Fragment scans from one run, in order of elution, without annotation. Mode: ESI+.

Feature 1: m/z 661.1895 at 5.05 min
strong (>30%): 202.0601 229.0465 245.0415 260.0651 661.1797
medium (5-30%): 152.1789 189.0532 218.0541 231.0260 231.0619 247.0582 423.1054 435.1045 437.1205 441.1549 453.1122 455.0898 467.1306 525.3169 580.8063 600.2272 629.1591

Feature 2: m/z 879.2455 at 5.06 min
strong (>30%): 229.0470 435.1048 467.1312
medium (5-30%): 228.0401 230.0542 231.0625 260.0657 261.0733 391.1132 423.1396
weak (<5%): 123.8980 168.0815 217.0833 229.0689 313.0847 435.1587 815.8224

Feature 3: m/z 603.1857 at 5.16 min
strong (>30%): 191.0702 365.1016
medium (5-30%): 104.1077 159.0439 175.0389 190.0622 192.0769 193.0493 207.0646 262.9224 277.0845 289.0853 305.0809 333.0752 337.1072 347.0935 397.1281 467.1316 511.1352 525.1560 571.1578 585.1707
weak (<5%): 147.0439 205.0486 249.0912 261.0900 297.1122 309.1112 379.1195 383.1143 407.1357 433.1024 435.1229 451.1145 493.1259 521.1179

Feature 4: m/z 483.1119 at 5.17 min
strong (>30%): 188.0441 395.1100 455.1310 483.1159
medium (5-30%): 173.0204 216.0388 248.0647 351.1189 455.0665
weak (<5%): 208.0732 213.0532 217.0474 230.0552 247.0559 249.0733 259.7283 276.0586 329.3048 363.0861 379.1169 411.1399 437.1224 439.1226 451.0834 457.9952

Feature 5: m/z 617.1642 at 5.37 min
strong (>30%): 205.0494 207.0649 335.0907
medium (5-30%): 173.0232 175.0386 191.0334 206.0572 275.0700 307.0960 319.0594 347.0540 351.0858 361.0695 379.0801 411.1042
weak (<5%): 145.0285 147.0444 177.0542 187.0386 193.0492 219.0820 233.0441 247.0750 263.0713 291.0660 301.0499 303.0651 323.0911 323.1268 333.0768 337.0701 365.0643 383.1476 397.0905 481.1282 585.1209

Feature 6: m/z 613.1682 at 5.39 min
strong (>30%): 202.0598 203.0681
medium (5-30%): 200.0450 201.0525 227.0314 228.0393 229.0464 406.0999 407.1104 408.1172 433.0893 569.1767 613.1673
weak (<5%): 283.8110 349.1042 379.1144 389.0984 405.0912 537.1542 581.1442 585.1717

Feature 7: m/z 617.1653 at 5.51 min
strong (>30%): 205.0494
medium (5-30%): 173.0232 191.0337 206.0572 207.0652 319.0601 335.0907 347.0541 361.0701 379.0811 411.1051
weak (<5%): 175.0390 233.0442 291.0651 303.0655 307.0959 333.0745 351.0859 393.0954

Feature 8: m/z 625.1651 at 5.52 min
strong (>30%): 401.0994
medium (5-30%): 229.0468 607.1561 625.1684
weak (<5%): 90.0312 121.9081 197.0211 207.0654 208.0693 247.0582 282.0866 359.1727 419.1116 549.1546

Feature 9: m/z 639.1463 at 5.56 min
strong (>30%): 227.0315 228.0390 229.0469 433.0887 595.1563
medium (5-30%): 177.0550 207.0650 208.0694 227.0531 375.0831 389.0992 390.1058 432.0817 434.0953 435.1026 551.1664 563.1345 639.1473
weak (<5%): 79.9680 163.9512 175.0395 330.0885 447.5060

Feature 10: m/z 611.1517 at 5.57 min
strong (>30%): 207.0650 208.0684 611.1520
medium (5-30%): 147.0445 149.0598 175.0394 176.0417 193.0497 244.0701 372.0594 390.0693 405.0913 406.1007 579.1270
weak (<5%): 141.1284 194.0532 363.0856 387.9428 503.1075 547.1003

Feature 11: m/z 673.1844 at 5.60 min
strong (>30%): 229.0470 230.0548 673.1849
medium (5-30%): 247.0569 260.0655 435.1045 436.1103 467.1322 537.3039
weak (<5%): 231.0282 248.0665 261.0731 262.0459 391.1161 437.1218 629.1937

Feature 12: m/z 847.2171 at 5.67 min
strong (>30%): 228.0394 229.0468 230.0548 435.1049 641.1639 803.2308
medium (5-30%): 135.9415 227.0313 231.0614 390.1068 391.1137 433.0878 436.1128 437.1205 537.1495 551.1691
weak (<5%): 106.9101 118.0496 131.9705 199.0354 232.7975 450.9297

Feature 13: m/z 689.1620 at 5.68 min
strong (>30%): 689.1620
medium (5-30%): 231.0262 245.0214 276.0402 451.0832 452.0877 645.1578
weak (<5%): 323.8650 324.1967 365.3508

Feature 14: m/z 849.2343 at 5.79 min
strong (>30%): 229.0471 231.0627 435.1046 437.1192 641.1637
medium (5-30%): 199.0379 203.0688 228.0402 229.0681 230.0544 247.0581 267.0985 391.1169 436.1118 505.6071 677.1073 849.2256
weak (<5%): 219.7874 268.0545 312.8281 333.7759 335.0875 405.0933

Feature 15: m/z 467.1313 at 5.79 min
strong (>30%): 435.1058 467.1306
medium (5-30%): 157.0889 194.9359 229.0468 261.0741 262.9227 308.8801 379.1502 385.1778 391.1152 417.0125 423.1404
weak (<5%): 92.8774 345.4086

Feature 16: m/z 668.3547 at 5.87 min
strong (>30%): 332.0892
medium (5-30%): 207.0651 234.1124 252.1248
weak (<5%): 125.0002 175.0398 193.0510 208.0983 216.1027 314.0792 668.3564

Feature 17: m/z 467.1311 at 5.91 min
strong (>30%): 262.9230 435.1032 467.1312
medium (5-30%): 86.9290 194.9344 229.0488 261.0734 379.1516 385.1784 391.1157 397.4896 423.1399

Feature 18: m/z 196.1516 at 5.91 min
strong (>30%): 91.0579 113.9640 149.9616 173.1356
medium (5-30%): 75.0266 81.0704 83.9303 85.9459 90.9481 93.0370 102.9486 103.9564 105.0735 107.0525 114.0739 118.0736 118.9432 119.9513 125.9640 126.9720 131.9511 131.9746 136.0844 140.9515 143.9747 154.9667 154.9899 172.9775 196.1518
weak (<5%): 79.0215 87.0629 89.0424 145.1044 167.9723 178.0953 178.9902

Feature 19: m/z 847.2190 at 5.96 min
strong (>30%): 229.0470 230.0546 435.1048 641.1603
medium (5-30%): 229.0678 247.0580 391.1186 436.1152 437.1200 803.2302
weak (<5%): 293.8562 370.4229 526.2797 576.0436 605.4519 662.6030

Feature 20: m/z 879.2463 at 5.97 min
strong (>30%): 229.0468 230.0548 259.0576 879.2429
medium (5-30%): 247.0576 435.1067 436.1135 467.1300 673.1904
weak (<5%): 97.0174 112.9361 343.7051 423.1442

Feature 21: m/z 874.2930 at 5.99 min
strong (>30%): 207.0650
medium (5-30%): 175.0387 193.0495 363.0861
weak (<5%): 147.0439 165.0546 303.0648 331.0598 335.0900 381.0981 395.1124

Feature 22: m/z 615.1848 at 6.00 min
strong (>30%): 201.0524 381.1304 409.1257
medium (5-30%): 202.0600 229.0476 230.0548 337.1395 349.1042 408.1206 539.3643 584.3976 615.1864
weak (<5%): 409.0712 456.7615

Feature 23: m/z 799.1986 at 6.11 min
strong (>30%): 227.0310 228.0391 229.0468
medium (5-30%): 229.0678 433.0900
weak (<5%): 134.0419 252.9403 373.0284 380.4573 577.3867

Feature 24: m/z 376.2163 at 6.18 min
strong (>30%): 317.1785 335.1889
medium (5-30%): 335.1531 353.1998 358.2054
weak (<5%): 97.0319 166.9715 333.1731

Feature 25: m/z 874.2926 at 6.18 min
strong (>30%): 207.0651
medium (5-30%): 147.0441 175.0390 193.0496 363.0858
weak (<5%): 165.0547 381.0957

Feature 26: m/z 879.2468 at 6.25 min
strong (>30%): 229.0469 230.0547 260.0652 435.1052 879.2458
medium (5-30%): 436.1121 466.1187 467.1318 641.1594 847.2134
weak (<5%): 151.9936 228.0406 245.0429 247.0570 381.0194 391.1157 599.3647 673.1913 701.0482 790.7741

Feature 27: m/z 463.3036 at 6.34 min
strong (>30%): 445.2924 463.3031
medium (5-30%): 383.1673
weak (<5%): 209.1154 215.0529 228.0390 282.0372 361.8792 365.1520 446.4644

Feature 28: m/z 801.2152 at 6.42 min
strong (>30%): 595.1575
medium (5-30%): 388.0927 551.1686 563.1264
weak (<5%): 75.0649 200.2319 227.9024 310.6622 500.3863 535.1365 801.2219

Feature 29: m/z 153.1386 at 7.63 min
strong (>30%): 153.1386
medium (5-30%): 89.0025 98.0077 112.0183 117.9598
weak (<5%): 79.9971 88.0047 93.0707 100.0147 101.0117 107.0861 110.0162 115.9647 118.9676 135.9702 140.9757

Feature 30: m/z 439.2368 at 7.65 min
strong (>30%): 319.1942 337.2048
medium (5-30%): 360.2204 393.2306
weak (<5%): 355.2155

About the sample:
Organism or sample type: Stachytarpheta cayennensis
Mass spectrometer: Q Exactive
Extract: methanol-water (4:1)
Latitude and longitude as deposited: 21.63 N, 158.04 W
Method: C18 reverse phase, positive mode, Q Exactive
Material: plant
Data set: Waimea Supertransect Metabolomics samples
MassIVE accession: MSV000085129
